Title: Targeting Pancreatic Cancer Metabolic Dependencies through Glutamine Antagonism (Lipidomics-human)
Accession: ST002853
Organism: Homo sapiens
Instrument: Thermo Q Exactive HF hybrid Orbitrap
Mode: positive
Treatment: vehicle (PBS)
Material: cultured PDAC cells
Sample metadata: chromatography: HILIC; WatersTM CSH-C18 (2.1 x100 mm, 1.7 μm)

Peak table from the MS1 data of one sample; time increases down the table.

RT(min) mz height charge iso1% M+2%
2.71 329.0047 1.0e5 - - -
2.71 336.2317 8.8e4 - - -
2.71 388.2375 8.5e4 - - -
2.74 98.9846 1.8e5 - - -
2.74 302.2322 1.4e5 - - -
2.74 392.3444 1.4e5 - - -
2.74 246.0979 1.2e5 - - -
2.74 161.0959 1.0e5 - - -
2.74 314.2684 9.1e4 - - -
2.74 270.1850 9.0e4 - - -
2.74 286.1798 8.9e4 - - -
2.77 77.7408 1.7e5 - - -
2.77 300.3825 1.6e5 - - -
2.77 121.4615 1.5e5 - - -
2.77 200.1173 1.4e5 - - -
2.77 387.0455 1.4e5 - - -
2.77 384.2956 1.3e5 - - -
2.77 355.2162 1.3e5 - - -
2.77 278.2134 1.3e5 - - -
2.77 367.2686 1.2e5 - - -
2.77 675.5421 1.1e5 - - -
2.77 249.1705 9.6e4 - - -
2.77 345.1958 9.5e4 - - -
2.77 77.7293 9.4e4 - - -
2.77 159.0652 9.2e4 - - -
2.77 315.1949 8.3e4 - - -
2.77 293.1136 7.9e4 - - -
2.77 265.1068 7.9e4 - - -
2.77 404.3525 7.7e4 - - -
2.77 328.4277 7.4e4 - - -
2.80 77.7863 1.8e5 - - -
2.80 355.3676 1.7e5 - - -
2.80 121.5061 1.6e5 - - -
2.80 246.1486 1.5e5 - - -
2.80 267.1854 1.4e5 - - -
2.80 244.2268 1.3e5 - - -
2.80 300.2527 1.3e5 - - -
2.80 337.2159 9.3e4 - - -
2.80 118.0864 8.0e4 - - -
2.80 192.1382 7.5e4 - - -
2.80 123.1170 6.5e4 - - -
2.83 158.1540 1.6e5 - - -
2.83 291.1852 1.3e5 - - -
2.83 135.1168 1.1e5 - - -
2.83 300.0674 1.0e5 - - -
2.83 283.1173 8.8e4 - - -
2.83 302.1957 7.8e4 - - -
2.86 328.1539 1.3e5 - - -
2.86 276.1382 1.0e5 - - -
2.86 228.1380 5.8e4 - - -
2.86 203.1067 5.4e4 - - -
2.88 310.1993 1.7e5 - - -
2.88 385.9871 1.3e5 - - -
2.88 225.1348 1.2e5 - - -
2.88 109.1014 1.2e5 - - -
2.88 297.0726 1.1e5 - - -
2.88 333.1955 1.1e5 - - -
2.88 224.1280 1.0e5 - - -
2.88 163.1118 9.0e4 - - -
2.88 194.0965 8.1e4 - - -
2.88 466.3285 7.7e4 - - -
2.88 357.9555 7.5e4 - - -
2.88 217.1070 7.1e4 - - -
2.88 161.0598 6.4e4 - - -
2.88 485.8543 6.1e4 - - -
2.91 508.3754 1.8e5 - - -
2.91 149.0596 1.5e5 - - -
2.91 172.1695 1.4e5 - - -
2.91 524.3709 1.1e5 - - -
2.91 480.3441 1.0e5 - - -
2.91 314.1381 9.7e4 - - -
2.91 163.1328 8.5e4 - - -
2.91 200.1644 7.8e4 - - -
2.91 226.1932 7.0e4 - - -
2.91 510.3910 7.0e4 - - -
2.91 434.3388 6.4e4 - - -
2.91 814.6860 6.4e4 - - -
2.91 204.1383 6.3e4 - - -
2.91 567.5527 6.2e4 - - -
2.94 319.1800 1.8e5 - - -
2.94 187.1441 1.5e5 - - -
2.94 225.2570 1.1e5 - - -
2.94 219.0620 1.1e5 - - -
2.94 164.0833 9.5e4 - - -
2.94 214.1260 9.4e4 - - -
2.94 360.9775 7.6e4 - - -
2.96 454.2918 1.5e5 - - -
2.96 270.1121 1.2e5 - - -
2.96 206.1176 9.5e4 - - -
2.96 486.0303 9.5e4 - - -
2.96 241.1546 8.2e4 - - -
2.96 216.1958 7.1e4 - - -
2.98 171.1892 1.8e5 - - -
2.98 452.2763 1.2e5 - - -
2.98 183.1015 1.1e5 - - -
2.98 83.0860 9.0e4 - - -
2.98 220.1334 8.3e4 - - -
2.98 469.3111 7.1e4 - - -
2.98 705.5885 5.4e4 - - -
2.98 691.5094 5.2e4 - - -
2.98 248.0738 4.3e4 - - -
3.01 214.1571 1.5e5 - - -
3.01 77.7759 1.4e5 - - -
3.01 482.3235 1.1e5 - - -
3.01 158.0746 1.1e5 - - -
3.01 218.0810 1.0e5 - - -
3.01 172.1465 1.0e5 - - -
3.01 86.0065 9.7e4 - - -
3.01 200.0854 9.2e4 - - -
3.01 267.1810 8.0e4 - - -
3.01 279.1337 5.9e4 - - -
3.04 358.9793 1.8e5 - - -
3.04 257.1064 1.8e5 - - -
3.04 336.1193 1.6e5 - - -
3.04 220.1444 1.4e5 - - -
3.04 89.0716 1.3e5 - - -
3.04 115.0868 1.3e5 - - -
3.04 476.3055 9.5e4 - - -
3.04 182.1177 8.8e4 - - -
3.04 72.0451 7.8e4 - - -
3.04 121.4626 6.2e4 - - -
3.04 202.1802 5.6e4 - - -
3.04 90.0556 4.0e4 - - -
3.06 240.0809 1.6e5 - - -
3.06 203.0848 1.6e5 - - -
3.06 432.2795 1.5e5 - - -
3.06 171.1904 1.4e5 - - -
3.06 295.0568 1.4e5 - - -
3.06 144.1019 1.1e5 - - -
3.06 192.1020 9.4e4 - - -
3.06 230.2477 8.7e4 - - -
3.06 121.5064 8.1e4 - - -
3.06 207.9887 8.0e4 - - -
3.06 197.1285 7.7e4 - - -
3.06 151.0324 6.6e4 - - -
3.06 198.1853 5.5e4 - - -
3.06 198.0583 5.4e4 - - -
3.06 224.0916 4.8e4 - - -
3.06 270.1267 4.4e4 - - -
3.06 188.1646 4.3e4 - - -
3.08 228.1051 1.7e5 - - -
3.08 237.0149 1.4e5 - - -
3.08 253.0459 1.2e5 - - -
3.08 121.4846 1.1e5 - - -
3.08 157.0972 1.1e5 - - -
3.08 284.1965 8.4e4 - - -
3.08 217.1182 8.3e4 - - -
3.08 228.1165 6.5e4 - - -
3.08 323.2060 6.1e4 - - -
3.08 179.1180 5.8e4 - - -
3.08 110.0716 5.3e4 - - -
3.08 149.1173 5.0e4 - - -
3.08 130.0500 5.0e4 - - -
3.08 237.1233 4.9e4 - - -
3.08 227.1390 3.9e4 - - -
3.10 161.0743 6.5e4 - - -
3.10 343.2951 6.4e4 - - -
3.10 207.1129 5.5e4 - - -
3.10 201.1596 4.2e4 - - -
3.10 165.1023 3.7e4 - - -
3.13 193.1435 1.7e5 - - -
3.13 211.1231 1.4e5 - - -
3.13 182.0813 1.4e5 - - -
3.13 121.5284 1.1e5 - - -
3.13 229.1183 1.0e5 - - -
3.13 371.2542 8.5e4 - - -
3.13 154.0974 7.2e4 - - -
3.13 190.0896 6.0e4 - - -
3.13 243.1700 4.1e4 - - -
3.15 128.1071 1.6e5 - - -
3.15 136.0870 1.3e5 - - -
3.15 89.0603 1.1e5 - - -
3.15 256.7063 1.1e5 - - -
3.15 164.0740 9.9e4 - - -
3.15 73.0656 8.8e4 - - -
3.15 121.5507 4.9e4 - - -
3.15 131.1180 4.3e4 - - -
3.17 359.9872 1.8e5 - - -
3.17 248.1277 1.4e5 - - -
3.17 211.1443 1.3e5 - - -
3.17 114.0553 1.2e5 - - -
3.17 364.1899 1.1e5 - - -
3.17 197.0033 1.0e5 - - -
3.17 238.0355 9.4e4 - - -
3.17 361.9850 8.8e4 - - -
3.17 117.0912 6.5e4 - - -
3.17 203.1391 6.0e4 - - -
3.17 165.0312 4.1e4 - - -
3.17 329.0049 3.9e4 - - -
3.17 274.2736 2.4e4 - - -
3.19 229.0859 1.7e5 - - -
3.19 327.2009 1.6e5 - - -
3.19 354.4087 1.2e5 - - -
3.19 212.1645 1.1e5 - - -
3.19 253.9792 1.0e5 - - -
3.19 136.0758 7.0e4 - - -
3.19 236.1493 6.0e4 - - -
3.19 193.1337 5.6e4 - - -
3.19 271.1763 5.5e4 - - -
3.19 167.1180 4.1e4 - - -
